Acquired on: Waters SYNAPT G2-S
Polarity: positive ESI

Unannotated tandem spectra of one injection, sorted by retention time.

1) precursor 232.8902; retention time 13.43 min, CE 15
100.991   431, 110.976   545, 117.059   454, 127.006   999, 130.887   545, 133.089   931, 133.914   517, 143.977   840, 152.932   522, 159.101   570, 159.106   909, 166.066   386, 172.087   500, 174.131   540, 181.931   522, 185.068   409, 194.908   401, 195.912   431

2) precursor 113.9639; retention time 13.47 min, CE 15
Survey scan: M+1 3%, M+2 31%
101.586   400, 102.338   450, 105.182   999, 109.979   650, 110.200   700

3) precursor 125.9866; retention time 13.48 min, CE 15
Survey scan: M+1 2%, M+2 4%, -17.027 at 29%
109.079   999, 111.603   555

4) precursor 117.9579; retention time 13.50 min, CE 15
104.061   999

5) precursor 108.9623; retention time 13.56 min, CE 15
102.791   999

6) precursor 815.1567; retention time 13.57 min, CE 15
139.091   555, 140.938   749, 156.962   555, 188.217   638, 372.217   638, 509.665   638, 523.209   749, 562.655   971, 587.629   638, 592.278   999, 627.302   777, 627.632   638, 632.958   971, 694.640   611, 701.871   638, 703.045   805, 714.344   583, 765.419   777

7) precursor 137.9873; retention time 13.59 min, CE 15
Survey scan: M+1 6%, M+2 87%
105.055   626, 123.956   999, 126.009   584, 132.103   584

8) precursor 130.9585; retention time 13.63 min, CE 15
122.915   999

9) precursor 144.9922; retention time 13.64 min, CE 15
102.057   999

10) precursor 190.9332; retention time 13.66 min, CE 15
104.969   194, 107.048   351, 108.053   314, 113.896   268, 122.922   182, 125.928   999, 129.944   222, 136.145   166, 138.070   176, 138.086   176, 139.045   239, 147.118   342, 150.916   185, 159.007   212, 173.950   204, 174.045   176, 183.160   268, 187.908   176

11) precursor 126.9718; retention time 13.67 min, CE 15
122.963   999

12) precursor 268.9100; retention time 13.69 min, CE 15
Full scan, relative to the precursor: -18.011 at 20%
131.933   428, 132.906   924, 133.911   428, 138.884   904, 149.909   661, 150.913   928, 156.886   452, 167.875   642, 169.929   476, 184.951   472, 186.918   452, 188.920   738, 189.945   476, 190.849   452, 192.873   999, 212.882   500, 244.787   500, 252.968   547

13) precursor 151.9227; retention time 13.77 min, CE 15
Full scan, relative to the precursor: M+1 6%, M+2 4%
113.964   999, 127.054   199

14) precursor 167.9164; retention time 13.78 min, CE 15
112.955   999, 116.929   452, 118.064   809, 130.958   357

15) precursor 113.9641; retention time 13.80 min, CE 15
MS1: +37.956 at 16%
101.191   510, 101.560   468, 102.148   469, 104.579   306, 104.598   999, 105.766   510

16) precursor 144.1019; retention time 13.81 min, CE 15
122.464   382, 144.102   999

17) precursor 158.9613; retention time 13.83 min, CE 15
112.959   779, 113.963   707, 114.958   999, 131.058   487

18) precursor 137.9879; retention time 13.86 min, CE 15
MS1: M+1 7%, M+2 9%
105.732   340, 107.223   772, 109.423   636, 109.536   999, 111.717   454, 113.668   340, 115.918   340, 120.039   340, 128.322   590, 129.646   363, 129.666   659, 134.938   340, 135.213   568

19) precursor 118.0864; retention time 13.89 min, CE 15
118.086   999

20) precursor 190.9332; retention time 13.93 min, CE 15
103.876   422, 109.927   225, 110.967   421, 113.952   549, 116.953   760, 118.922   464, 132.904   253, 134.105   211, 134.889   293, 135.043   999, 143.186   320, 145.033   253, 176.048   236, 176.168   239

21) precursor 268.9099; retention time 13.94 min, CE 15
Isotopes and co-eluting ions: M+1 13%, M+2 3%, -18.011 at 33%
113.953   288, 130.911   339, 132.903   254, 148.924   288, 150.914   626, 150.922   322, 155.859   322, 160.873   305, 166.933   863, 168.927   271, 186.957   322, 192.880   356, 204.881   491, 209.871   305, 210.881   999, 211.882   372, 211.949   440, 244.254   305

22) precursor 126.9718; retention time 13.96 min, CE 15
122.204   999

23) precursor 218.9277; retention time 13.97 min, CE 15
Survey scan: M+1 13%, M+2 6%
116.913   408, 116.949   239, 116.979   422, 118.920   436, 122.948   380, 128.059   253, 133.911   999, 135.018   366, 136.933   661, 143.071   464, 150.032   605, 150.914   563, 154.947   253, 159.954   365, 175.191   380, 177.048   478

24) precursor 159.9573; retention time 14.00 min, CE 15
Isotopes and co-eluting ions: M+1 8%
110.636   999, 117.069   820

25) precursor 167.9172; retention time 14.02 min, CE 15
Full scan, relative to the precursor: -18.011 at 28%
101.589   330, 112.958   177, 133.184   80, 149.342   999

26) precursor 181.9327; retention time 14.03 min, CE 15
101.951   705, 124.893   678, 135.079   999, 168.075   678

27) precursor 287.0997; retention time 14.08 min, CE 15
116.134   55, 129.119   251, 144.103   67, 148.073   85, 150.992   137, 157.896   85, 166.934   58, 172.863   91, 173.915   64, 180.919   55, 184.988   117, 192.910   58, 209.872   999, 210.878   78, 212.886   61, 216.920   129, 227.926   55, 245.893   88

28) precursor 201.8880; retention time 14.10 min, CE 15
114.045   792, 114.974   999, 135.324   540, 176.899   648

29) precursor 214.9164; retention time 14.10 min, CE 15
101.940   585, 128.965   390, 154.877   999

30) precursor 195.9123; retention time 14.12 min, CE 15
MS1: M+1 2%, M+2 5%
101.887   840, 113.964   420, 116.111   568, 116.951   725, 124.851   899, 125.152   682, 126.974   333, 127.884   999, 132.907   333, 138.953   387, 139.069   663, 149.178   529, 151.903   333, 153.958   313, 156.924   333, 166.888   372, 171.033   646, 181.170   372

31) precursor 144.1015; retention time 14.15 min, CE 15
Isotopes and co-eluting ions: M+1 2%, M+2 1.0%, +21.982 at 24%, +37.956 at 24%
100.958   310, 123.298   281, 123.328   225, 133.547   253, 144.101   999

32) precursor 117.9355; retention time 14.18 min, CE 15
104.020   928, 106.756   625, 109.523   812, 111.047   614, 115.597   999

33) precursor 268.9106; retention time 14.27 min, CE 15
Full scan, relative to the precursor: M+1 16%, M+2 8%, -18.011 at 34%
124.159   631, 149.909   894, 150.914   629, 151.926   473, 157.106   497, 166.931   394, 174.900   500, 187.881   421, 193.063   841, 210.882   999, 211.882   473, 212.870   500, 213.867   500, 218.896   605, 224.140   787, 230.071   526, 247.818   683, 265.057   631

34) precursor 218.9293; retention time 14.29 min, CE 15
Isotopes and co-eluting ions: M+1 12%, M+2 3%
102.898   276, 107.089   670, 114.978   159, 118.921   999, 119.927   213, 132.900   174, 132.906   347, 139.033   177

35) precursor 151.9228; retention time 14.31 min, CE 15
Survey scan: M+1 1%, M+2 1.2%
111.897   462, 113.956   333, 113.965   259, 137.028   999, 139.986   518

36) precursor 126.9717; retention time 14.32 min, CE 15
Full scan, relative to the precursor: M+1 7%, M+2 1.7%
106.342   952, 114.008   999

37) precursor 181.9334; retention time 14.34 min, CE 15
101.933   999, 125.046   354, 132.905   677, 171.080   999

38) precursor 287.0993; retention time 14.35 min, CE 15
132.904   153, 144.867   139, 145.878   170, 148.923   238, 178.049   178, 192.869   286, 196.829   232, 201.891   270, 202.904   154, 209.859   147, 209.868   368, 209.874   999, 210.160   301, 210.875   154, 227.881   232, 231.880   371, 250.900   378, 251.897   147

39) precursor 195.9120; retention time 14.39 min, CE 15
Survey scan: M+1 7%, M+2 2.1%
101.118   403, 104.874   363, 118.918   340, 121.942   340, 124.090   908, 136.933   999, 146.012   590, 150.867   522, 156.964   568, 174.167   431, 184.027   659, 186.084   340, 191.971   409, 192.933   818

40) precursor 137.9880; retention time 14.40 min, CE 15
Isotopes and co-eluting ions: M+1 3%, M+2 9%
104.228   599, 110.992   733, 115.055   999

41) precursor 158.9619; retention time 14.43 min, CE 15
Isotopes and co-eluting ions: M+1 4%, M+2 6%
112.926   999, 113.514   905, 143.049   454, 157.147   605

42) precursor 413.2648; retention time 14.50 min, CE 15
189.981   776, 198.238   476, 224.042   786, 238.047   310, 246.830   548, 249.044   445, 249.290   383, 249.833   430, 249.841   999, 249.846   361, 255.858   507, 261.826   310, 286.740   651, 311.837   610, 353.750   362, 360.806   331, 387.242   455, 413.261   476

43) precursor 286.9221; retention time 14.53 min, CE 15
149.909   282, 158.058   272, 164.983   318, 167.917   318, 184.885   261, 188.147   375, 192.869   449, 195.982   216, 198.930   409, 209.870   894, 209.876   843, 210.870   697, 210.881   204, 222.881   227, 225.889   204, 227.885   999, 228.889   227, 229.870   284

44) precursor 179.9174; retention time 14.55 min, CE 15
121.953   999, 163.062   468

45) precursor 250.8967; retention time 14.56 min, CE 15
112.940   122, 119.085   115, 122.895   184, 132.904   999, 133.912   538, 149.905   684, 149.911   267, 150.914   346, 151.923   800, 165.939   179, 167.918   365, 168.928   128, 178.078   126, 182.908   173, 185.932   468, 190.935   141, 205.856   224, 228.240   179

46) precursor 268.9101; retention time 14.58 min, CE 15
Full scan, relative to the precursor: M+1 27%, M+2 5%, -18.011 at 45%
132.903   999, 133.912   227, 135.118   284, 139.864   204, 144.882   204, 158.981   250, 166.932   329, 188.043   272, 199.867   250, 204.219   261, 211.065   340, 219.894   749, 222.775   647, 228.781   272, 245.008   409, 253.174   420, 262.137   238, 264.993   329

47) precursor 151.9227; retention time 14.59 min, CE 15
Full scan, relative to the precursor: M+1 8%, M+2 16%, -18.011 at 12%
103.255   549, 106.696   999

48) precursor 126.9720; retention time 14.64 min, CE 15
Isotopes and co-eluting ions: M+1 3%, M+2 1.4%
100.352   678, 100.545   709, 106.370   452, 111.889   613, 113.459   517, 114.301   452, 116.116   871, 124.695   999, 125.235   645

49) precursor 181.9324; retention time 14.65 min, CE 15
117.901   315, 128.004   685, 137.328   999

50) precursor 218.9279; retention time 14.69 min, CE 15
118.924   366, 132.906   605, 136.933   999, 150.040   652, 178.036   609, 185.890   536

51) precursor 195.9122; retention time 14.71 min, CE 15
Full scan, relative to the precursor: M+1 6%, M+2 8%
105.023   397, 107.928   279, 111.082   279, 111.929   426, 136.929   999, 169.924   250, 177.898   382, 191.906   632

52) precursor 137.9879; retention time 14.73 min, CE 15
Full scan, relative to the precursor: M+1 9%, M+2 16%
115.054   999

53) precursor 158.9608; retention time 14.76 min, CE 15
102.099   679, 103.009   679, 128.018   608, 132.148   537, 149.123   999, 151.028   572, 155.970   966

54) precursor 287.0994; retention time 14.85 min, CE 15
108.922   255, 113.907   726, 166.928   287, 166.935   536, 170.903   215, 185.968   444, 191.928   282, 209.866   319, 209.874   999, 227.876   337, 227.882   676, 227.889   264, 229.867   229, 230.888   323, 230.911   497, 237.861   255, 245.893   818, 245.899   258

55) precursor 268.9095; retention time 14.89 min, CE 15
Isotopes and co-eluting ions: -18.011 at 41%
119.038   676, 137.065   599, 137.132   400, 167.010   338, 167.932   400, 168.158   353, 174.082   415, 176.890   400, 183.092   538, 187.788   369, 193.053   415, 207.839   384, 210.964   999, 211.876   430, 213.013   507, 228.206   830, 230.039   522, 237.942   461

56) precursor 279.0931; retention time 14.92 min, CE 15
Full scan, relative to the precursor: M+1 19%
134.096   439, 135.100   488, 139.056   394, 150.915   395, 151.068   418, 152.061   464, 153.911   371, 157.893   441, 162.026   488, 168.924   696, 173.051   604, 201.043   434, 201.048   999, 220.797   511, 233.741   441, 234.010   557, 240.104   766, 279.090   511

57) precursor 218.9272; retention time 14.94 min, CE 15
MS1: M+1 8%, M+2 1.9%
115.056   262, 118.920   999, 122.987   295, 126.999   311, 127.054   426, 134.940   246, 141.919   262, 146.138   274, 154.973   410, 158.902   982, 160.970   377, 169.923   246, 174.026   410, 178.151   753, 183.032   557, 192.228   377, 195.127   295, 210.995   410

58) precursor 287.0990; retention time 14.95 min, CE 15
123.091   237, 138.097   171, 148.925   219, 149.909   494, 153.903   169, 157.895   142, 181.918   152, 209.871   999, 209.875   473, 211.874   142, 227.883   142, 228.196   209, 229.147   171, 239.981   161, 250.901   200, 265.220   237
